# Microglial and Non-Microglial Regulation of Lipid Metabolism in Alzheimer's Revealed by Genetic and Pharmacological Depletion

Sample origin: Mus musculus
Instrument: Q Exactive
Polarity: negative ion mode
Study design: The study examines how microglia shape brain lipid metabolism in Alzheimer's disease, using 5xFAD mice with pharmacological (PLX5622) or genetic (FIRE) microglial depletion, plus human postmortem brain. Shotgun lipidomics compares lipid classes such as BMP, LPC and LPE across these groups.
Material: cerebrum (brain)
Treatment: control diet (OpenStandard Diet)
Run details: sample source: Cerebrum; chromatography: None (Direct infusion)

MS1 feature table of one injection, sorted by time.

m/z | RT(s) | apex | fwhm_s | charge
839.504 | 71 | 6.6e3 | 4 | -
594.288 | 71 | 6.4e3 | 8 | -
651.385 | 71 | 6.0e3 | 4 | -
728.009 | 72 | 8.8e3 | 12 | -
770.934 | 72 | 8.6e3 | 6 | -
861.942 | 72 | 8.3e3 | 12 | -
774.936 | 72 | 7.0e3 | 19 | -
747.477 | 72 | 6.2e3 | 6 | -
834.484 | 72 | 5.8e3 | 6 | -
606.961 | 72 | 5.5e3 | 6 | -
974.929 | 72 | 9.9e3 | 8 | -
638.950 | 72 | 9.5e3 | 42 | -
798.482 | 72 | 8.0e3 | 22 | -
724.964 | 72 | 7.5e3 | 12 | -
990.944 | 72 | 7.4e3 | 3 | -
809.550 | 72 | 7.1e3 | 5 | -
679.503 | 72 | 6.7e3 | 5 | -
822.541 | 72 | 6.7e3 | 9 | -
793.435 | 73 | 7.8e3 | 21 | -
605.246 | 73 | 7.2e3 | 10 | -
843.431 | 73 | 7.1e3 | 6 | -
857.928 | 73 | 7.1e3 | 4 | -
940.827 | 73 | 6.9e3 | 7 | -
772.985 | 73 | 6.8e3 | 7 | -
840.932 | 74 | 7.5e3 | 12 | -
944.939 | 74 | 6.2e3 | 9 | -
738.502 | 75 | 1.1e4 | 8 | -
558.979 | 75 | 6.5e3 | 11 | -
603.403 | 75 | 5.7e3 | 6 | -
570.963 | 75 | 9.6e3 | 14 | -
845.563 | 75 | 9.0e3 | 17 | -
676.963 | 75 | 7.9e3 | 20 | -
767.935 | 75 | 6.2e3 | 11 | -
595.231 | 76 | 7.8e3 | 18 | -
655.440 | 76 | 7.6e3 | 6 | -
719.467 | 76 | 7.1e3 | 9 | -
773.551 | 76 | 6.4e3 | 6 | -
788.941 | 76 | 8.2e3 | 32 | -
574.378 | 76 | 6.9e3 | 5 | -
712.439 | 77 | 7.5e3 | 7 | -
892.615 | 77 | 7.1e3 | 11 | -
784.422 | 77 | 7.1e3 | 6 | -
573.327 | 77 | 7.1e3 | 24 | -
758.531 | 77 | 9.1e3 | 28 | -
774.960 | 77 | 7.8e3 | 4 | -
736.438 | 77 | 7.3e3 | 5 | -
575.371 | 77 | 6.4e3 | 6 | -
715.372 | 77 | 5.7e3 | 3 | -
627.409 | 78 | 5.9e3 | 7 | -
891.925 | 78 | 8.0e3 | 19 | -
724.964 | 78 | 7.8e3 | 10 | -
818.951 | 78 | 7.0e3 | 10 | -
807.498 | 78 | 6.8e3 | 9 | -
683.469 | 79 | 7.7e3 | 3 | -
558.383 | 79 | 5.8e3 | 6 | -
780.527 | 79 | 8.7e3 | 3 | -
808.947 | 79 | 8.2e3 | 12 | -
813.544 | 79 | 7.5e3 | 20 | -
593.307 | 79 | 6.7e3 | 5 | -
724.985 | 81 | 8.7e3 | 5 | -
956.940 | 81 | 8.3e3 | 8 | -
842.588 | 81 | 8.3e3 | 9 | -
821.515 | 81 | 8.0e3 | 6 | -
726.960 | 81 | 7.4e3 | 4 | -
725.434 | 81 | 6.9e3 | 5 | -
902.545 | 81 | 8.2e3 | 13 | -
727.000 | 81 | 7.7e3 | 5 | -
895.333 | 81 | 7.5e3 | 11 | -
702.963 | 81 | 6.8e3 | 6 | -
679.504 | 81 | 6.5e3 | 4 | -
627.451 | 81 | 6.2e3 | 3 | -
863.431 | 81 | 5.7e3 | 5 | -
590.969 | 82 | 9.2e3 | 35 | -
718.957 | 82 | 8.6e3 | 6 | -
634.946 | 82 | 7.7e3 | 9 | -
826.431 | 82 | 7.7e3 | 19 | -
990.944 | 82 | 7.5e3 | 9 | -
559.274 | 82 | 7.3e3 | 9 | -
924.931 | 82 | 7.2e3 | 12 | -
682.475 | 82 | 8.0e3 | 43 | -
626.443 | 82 | 7.9e3 | 12 | -
863.655 | 82 | 7.3e3 | 6 | -
822.540 | 83 | 7.9e3 | 7 | -
834.946 | 83 | 7.4e3 | 17 | -
736.439 | 83 | 6.1e3 | 5 | -
802.388 | 83 | 9.1e3 | 4 | -
615.193 | 83 | 8.5e3 | 18 | -
566.440 | 83 | 7.1e3 | 7 | -
926.425 | 83 | 6.1e3 | 4 | -
821.539 | 84 | 1.1e4 | 34 | -
893.442 | 84 | 1.0e4 | 9 | -
788.521 | 84 | 9.1e3 | 17 | -
599.377 | 84 | 8.7e3 | 14 | -
704.958 | 84 | 7.7e3 | 36 | -
659.401 | 84 | 6.3e3 | 4 | -
772.483 | 84 | 6.3e3 | 4 | -
777.561 | 85 | 8.5e3 | 30 | -
551.954 | 85 | 7.5e3 | 7 | -
866.516 | 85 | 6.9e3 | 6 | -
601.359 | 85 | 7.0e3 | 10 | -
841.930 | 85 | 5.9e3 | 9 | -
603.474 | 85 | 5.6e3 | 6 | -
718.958 | 86 | 8.6e3 | 8 | -
572.352 | 86 | 6.9e3 | 7 | -
859.426 | 86 | 6.8e3 | 4 | -
654.962 | 86 | 6.5e3 | 5 | -
922.917 | 86 | 8.7e3 | 4 | -
876.585 | 86 | 7.8e3 | 6 | -
728.009 | 86 | 7.1e3 | 4 | -
772.985 | 86 | 6.5e3 | 6 | -
650.401 | 87 | 1.0e4 | 58 | -
661.544 | 87 | 7.6e3 | 4 | -
843.431 | 87 | 7.2e3 | 3 | -
840.932 | 87 | 7.1e3 | 19 | -
635.338 | 87 | 5.9e3 | 6 | -
747.477 | 87 | 9.5e3 | 10 | -
620.417 | 87 | 7.5e3 | 8 | -
774.937 | 88 | 6.2e3 | 9 | -
572.959 | 88 | 8.2e3 | 20 | -
870.924 | 89 | 8.3e3 | 5 | -
824.572 | 89 | 8.2e3 | 4 | -
736.948 | 89 | 7.8e3 | 11 | -
738.959 | 89 | 6.5e3 | 5 | -
861.546 | 89 | 5.8e3 | 3 | -
607.359 | 90 | 7.9e3 | 13 | -
813.544 | 90 | 6.2e3 | 3 | -
834.946 | 90 | 8.5e3 | 4 | -
807.547 | 90 | 6.9e3 | 6 | -
874.955 | 92 | 9.5e3 | 47 | -
866.516 | 92 | 8.7e3 | 12 | -
944.938 | 92 | 6.6e3 | 3 | -
893.442 | 92 | 7.8e3 | 4 | -
570.963 | 92 | 7.5e3 | 14 | -
802.956 | 92 | 6.6e3 | 7 | -
902.950 | 93 | 1.0e4 | 20 | -
844.530 | 93 | 6.8e3 | 4 | -
605.246 | 93 | 6.2e3 | 5 | -
777.511 | 94 | 1.1e4 | 28 | -
552.271 | 94 | 1.1e4 | 14 | -
572.351 | 94 | 1.0e4 | 8 | -
902.545 | 94 | 1.0e4 | 4 | -
800.541 | 94 | 9.8e3 | 21 | -
861.546 | 94 | 8.9e3 | 10 | -
719.466 | 94 | 8.6e3 | 7 | -
797.529 | 94 | 8.6e3 | 13 | -
866.501 | 94 | 8.6e3 | 7 | -
778.573 | 94 | 8.5e3 | 17 | -
766.311 | 94 | 8.3e3 | 6 | -
683.469 | 94 | 8.3e3 | 14 | -
786.563 | 94 | 8.1e3 | 3 | -
937.938 | 94 | 7.8e3 | 7 | -
803.516 | 94 | 7.8e3 | 5 | -
743.539 | 94 | 7.5e3 | 5 | -
822.540 | 94 | 7.2e3 | 6 | -
841.928 | 94 | 6.6e3 | 5 | -
667.942 | 94 | 1.1e4 | 33 | -
659.535 | 94 | 8.1e3 | 10 | -
724.964 | 94 | 7.2e3 | 7 | -
692.529 | 94 | 6.9e3 | 4 | -
790.956 | 95 | 9.9e3 | 58 | -
843.431 | 95 | 9.5e3 | 6 | -
640.966 | 95 | 8.1e3 | 12 | -
892.615 | 95 | 8.1e3 | 13 | -
643.552 | 96 | 9.9e3 | 34 | -
896.979 | 96 | 8.8e3 | 28 | -
715.373 | 96 | 8.7e3 | 12 | -
661.544 | 96 | 8.5e3 | 5 | -
577.453 | 96 | 8.1e3 | 7 | -
984.936 | 96 | 6.6e3 | 3 | -
922.916 | 96 | 6.5e3 | 3 | -
944.938 | 96 | 7.2e3 | 4 | -
726.439 | 97 | 1.1e4 | 49 | -
780.948 | 97 | 1.0e4 | 28 | -
788.941 | 97 | 9.2e3 | 25 | -
813.544 | 97 | 8.2e3 | 6 | -
704.958 | 97 | 6.8e3 | 5 | -
674.967 | 98 | 1.1e4 | 73 | -
991.914 | 98 | 1.1e4 | 31 | -
895.333 | 98 | 1.0e4 | 8 | -
597.426 | 98 | 9.4e3 | 8 | -
892.530 | 98 | 9.1e3 | 34 | -
621.338 | 98 | 9.0e3 | 15 | -
917.536 | 98 | 9.0e3 | 9 | -
676.963 | 98 | 8.8e3 | 26 | -
613.393 | 98 | 8.7e3 | 18 | -
559.273 | 98 | 8.1e3 | 9 | -
888.934 | 98 | 7.4e3 | 5 | -
973.833 | 98 | 7.2e3 | 4 | -
575.955 | 98 | 7.0e3 | 10 | -
924.952 | 98 | 6.9e3 | 6 | -
740.959 | 98 | 9.9e3 | 20 | -
587.344 | 99 | 9.0e3 | 28 | -
780.528 | 99 | 7.0e3 | 3 | -
798.482 | 99 | 1.1e4 | 14 | -
622.956 | 99 | 7.5e3 | 11 | -
802.956 | 100 | 9.7e3 | 16 | -
906.943 | 100 | 6.0e3 | 5 | -
774.960 | 100 | 1.0e4 | 20 | -
793.435 | 100 | 9.9e3 | 23 | -
736.948 | 100 | 9.3e3 | 5 | -
864.566 | 100 | 8.5e3 | 10 | -
754.572 | 100 | 7.2e3 | 17 | -
924.932 | 100 | 7.1e3 | 6 | -
806.950 | 100 | 6.9e3 | 4 | -
659.276 | 100 | 6.4e3 | 5 | -
941.918 | 101 | 1.0e4 | 30 | -
721.500 | 101 | 9.3e3 | 34 | -
876.427 | 101 | 9.3e3 | 13 | -
806.931 | 101 | 8.7e3 | 25 | -
690.962 | 101 | 8.0e3 | 8 | -
760.985 | 101 | 7.8e3 | 7 | -
758.531 | 101 | 7.5e3 | 9 | -
826.954 | 101 | 7.4e3 | 4 | -
786.562 | 101 | 7.4e3 | 9 | -
603.403 | 101 | 6.6e3 | 3 | -
599.378 | 101 | 8.0e3 | 7 | -
772.483 | 101 | 6.1e3 | 3 | -
891.923 | 102 | 9.4e3 | 6 | -
605.246 | 102 | 8.3e3 | 4 | -
874.934 | 102 | 7.1e3 | 6 | -
702.963 | 102 | 6.9e3 | 3 | -
623.351 | 102 | 1.1e4 | 28 | -
615.193 | 102 | 9.6e3 | 26 | -
821.538 | 102 | 9.4e3 | 6 | -
857.465 | 102 | 9.4e3 | 9 | -
566.440 | 102 | 9.1e3 | 23 | -
809.549 | 102 | 8.3e3 | 4 | -
661.544 | 102 | 8.1e3 | 21 | -
726.960 | 102 | 7.2e3 | 9 | -
800.541 | 102 | 7.0e3 | 3 | -
887.608 | 103 | 1.1e4 | 54 | -
735.478 | 103 | 1.0e4 | 17 | -
771.529 | 103 | 9.8e3 | 32 | -
595.231 | 103 | 9.1e3 | 31 | -
743.540 | 103 | 8.2e3 | 6 | -
651.385 | 103 | 7.7e3 | 7 | -
766.311 | 103 | 7.5e3 | 3 | -
824.572 | 104 | 1.1e4 | 7 | -
784.422 | 104 | 1.1e4 | 22 | -
569.198 | 104 | 9.7e3 | 16 | -
729.526 | 104 | 9.2e3 | 34 | -
603.474 | 104 | 8.1e3 | 16 | -
731.522 | 104 | 6.5e3 | 5 | -
918.945 | 104 | 9.4e3 | 29 | -
802.388 | 104 | 9.0e3 | 22 | -
780.528 | 105 | 1.1e4 | 6 | -
724.985 | 105 | 9.6e3 | 6 | -
692.529 | 105 | 8.8e3 | 8 | -
807.548 | 105 | 8.6e3 | 8 | -
597.426 | 105 | 7.6e3 | 6 | -
818.526 | 105 | 7.5e3 | 3 | -
857.929 | 105 | 6.8e3 | 8 | -
582.276 | 105 | 6.8e3 | 7 | -
559.294 | 105 | 9.1e3 | 7 | -
741.428 | 105 | 8.7e3 | 3 | -
808.948 | 105 | 8.6e3 | 3 | -
861.942 | 106 | 9.6e3 | 30 | -
984.936 | 106 | 7.9e3 | 5 | -
587.344 | 106 | 7.5e3 | 15 | -
797.529 | 107 | 9.7e3 | 10 | -
961.936 | 107 | 9.2e3 | 47 | -
917.536 | 107 | 8.4e3 | 5 | -
818.486 | 107 | 8.4e3 | 6 | -
704.958 | 107 | 7.3e3 | 17 | -
622.956 | 107 | 7.2e3 | 4 | -
872.838 | 107 | 6.9e3 | 3 | -
724.964 | 107 | 1.0e4 | 18 | -
902.546 | 107 | 7.9e3 | 20 | -
573.327 | 107 | 6.9e3 | 6 | -
626.443 | 108 | 8.9e3 | 3 | -
586.862 | 108 | 7.3e3 | 4 | -
937.939 | 108 | 6.8e3 | 3 | -
774.961 | 108 | 7.5e3 | 5 | -
600.944 | 108 | 7.3e3 | 6 | -
773.993 | 108 | 7.1e3 | 8 | -
838.537 | 109 | 8.4e3 | 13 | -
659.447 | 109 | 6.8e3 | 7 | -
736.948 | 109 | 6.6e3 | 4 | -
802.557 | 109 | 8.0e3 | 27 | -
575.955 | 109 | 7.4e3 | 4 | -
990.920 | 110 | 1.1e4 | 52 | -
841.930 | 110 | 7.5e3 | 6 | -
874.934 | 110 | 7.2e3 | 6 | -
800.541 | 110 | 7.1e3 | 6 | -
728.009 | 110 | 1.1e4 | 5 | -
566.236 | 110 | 8.1e3 | 5 | -
594.288 | 110 | 8.0e3 | 5 | -
605.246 | 110 | 7.7e3 | 7 | -
773.551 | 110 | 6.2e3 | 4 | -
683.468 | 111 | 8.5e3 | 11 | -
719.467 | 111 | 7.3e3 | 7 | -
712.438 | 111 | 1.0e4 | 24 | -
649.385 | 111 | 9.6e3 | 13 | -
828.510 | 111 | 9.4e3 | 7 | -
607.323 | 111 | 9.1e3 | 4 | -
847.641 | 111 | 8.9e3 | 8 | -
643.552 | 111 | 8.6e3 | 17 | -
657.520 | 111 | 7.2e3 | 6 | -
685.500 | 111 | 5.8e3 | 3 | -
620.417 | 112 | 8.9e3 | 12 | -
613.393 | 112 | 8.7e3 | 12 | -
853.843 | 112 | 8.2e3 | 4 | -
859.427 | 112 | 7.9e3 | 9 | -
797.438 | 112 | 7.9e3 | 15 | -
888.934 | 112 | 7.6e3 | 7 | -
917.536 | 112 | 7.1e3 | 5 | -
559.274 | 112 | 6.4e3 | 7 | -
690.963 | 113 | 1.1e4 | 11 | -
876.427 | 113 | 1.0e4 | 6 | -
607.359 | 113 | 9.3e3 | 27 | -
892.530 | 113 | 9.0e3 | 21 | -
721.500 | 113 | 6.9e3 | 10 | -
667.345 | 113 | 6.5e3 | 4 | -
600.944 | 113 | 6.4e3 | 4 | -
766.311 | 115 | 8.0e3 | 11 | -
601.359 | 115 | 6.9e3 | 6 | -
940.826 | 117 | 8.5e3 | 13 | -
937.939 | 117 | 8.4e3 | 16 | -
807.499 | 117 | 6.6e3 | 4 | -
722.969 | 117 | 6.1e3 | 5 | -
597.426 | 118 | 8.5e3 | 6 | -
777.561 | 118 | 9.6e3 | 29 | -
754.572 | 118 | 8.4e3 | 3 | -
753.416 | 118 | 6.8e3 | 5 | -
684.956 | 118 | 6.5e3 | 3 | -
602.409 | 118 | 6.0e3 | 5 | -
748.483 | 119 | 1.1e4 | 19 | -
863.609 | 119 | 1.1e4 | 20 | -
813.543 | 119 | 1.0e4 | 3 | -
649.385 | 119 | 9.4e3 | 12 | -
836.616 | 119 | 8.9e3 | 15 | -
594.288 | 119 | 7.7e3 | 6 | -
874.934 | 119 | 5.9e3 | 4 | -
841.928 | 119 | 1.0e4 | 9 | -
918.945 | 119 | 8.4e3 | 8 | -
802.956 | 119 | 8.1e3 | 9 | -
990.944 | 119 | 7.3e3 | 10 | -
586.494 | 120 | 1.1e4 | 16 | -
766.513 | 120 | 8.2e3 | 4 | -
798.482 | 120 | 7.7e3 | 8 | -
607.323 | 120 | 7.3e3 | 4 | -
959.784 | 120 | 7.0e3 | 7 | -
724.985 | 120 | 7.6e3 | 7 | -
808.947 | 120 | 7.5e3 | 6 | -
692.529 | 120 | 7.1e3 | 4 | -
777.511 | 121 | 1.0e4 | 21 | -
552.271 | 121 | 8.3e3 | 10 | -
603.474 | 121 | 7.7e3 | 9 | -
651.385 | 121 | 7.5e3 | 5 | -
566.236 | 121 | 7.5e3 | 5 | -
726.498 | 121 | 8.9e3 | 4 | -
853.843 | 121 | 6.7e3 | 5 | -
739.506 | 122 | 1.0e4 | 16 | -
807.548 | 122 | 9.7e3 | 9 | -
784.503 | 122 | 8.8e3 | 6 | -
613.393 | 122 | 8.4e3 | 3 | -
772.484 | 122 | 8.0e3 | 7 | -
741.428 | 122 | 7.6e3 | 5 | -
643.552 | 122 | 7.5e3 | 6 | -
813.544 | 122 | 7.3e3 | 4 | -
679.504 | 122 | 6.5e3 | 7 | -
796.985 | 122 | 7.5e3 | 5 | -
559.294 | 122 | 7.2e3 | 5 | -
702.469 | 123 | 1.0e4 | 6 | -
866.501 | 123 | 9.7e3 | 23 | -
760.484 | 123 | 7.0e3 | 5 | 2
893.443 | 123 | 1.1e4 | 32 | -
725.993 | 123 | 6.7e3 | 3 | -
676.963 | 124 | 7.9e3 | 3 | -
721.500 | 124 | 7.3e3 | 6 | -
690.962 | 124 | 6.8e3 | 10 | -
842.545 | 125 | 7.0e3 | 6 | -
683.468 | 126 | 8.5e3 | 4 | -
772.984 | 126 | 8.4e3 | 6 | -
551.954 | 127 | 1.1e4 | 8 | -
748.985 | 127 | 9.3e3 | 5 | -
728.009 | 127 | 7.8e3 | 16 | -
774.960 | 127 | 7.1e3 | 7 | -
719.467 | 127 | 7.1e3 | 9 | -
803.517 | 128 | 9.4e3 | 14 | -
744.380 | 128 | 9.1e3 | 7 | -
757.383 | 128 | 8.0e3 | 7 | -
584.962 | 128 | 7.9e3 | 5 | -
661.544 | 128 | 7.7e3 | 7 | -
659.276 | 128 | 7.5e3 | 5 | -
857.466 | 129 | 7.7e3 | 4 | -
818.485 | 129 | 7.4e3 | 13 | -
603.474 | 129 | 7.1e3 | 2 | -
784.422 | 129 | 9.3e3 | 26 | -
724.985 | 129 | 8.8e3 | 5 | -
552.271 | 129 | 7.6e3 | 5 | -
609.452 | 130 | 1.1e4 | 5 | -
826.954 | 130 | 6.4e3 | 8 | -
606.961 | 131 | 7.6e3 | 3 | -
790.956 | 131 | 8.9e3 | 9 | -
724.483 | 132 | 9.6e3 | 3 | -
692.445 | 132 | 9.2e3 | 4 | -
936.839 | 132 | 7.9e3 | 6 | -
918.946 | 132 | 8.1e3 | 5 | -
676.963 | 132 | 7.2e3 | 4 | -
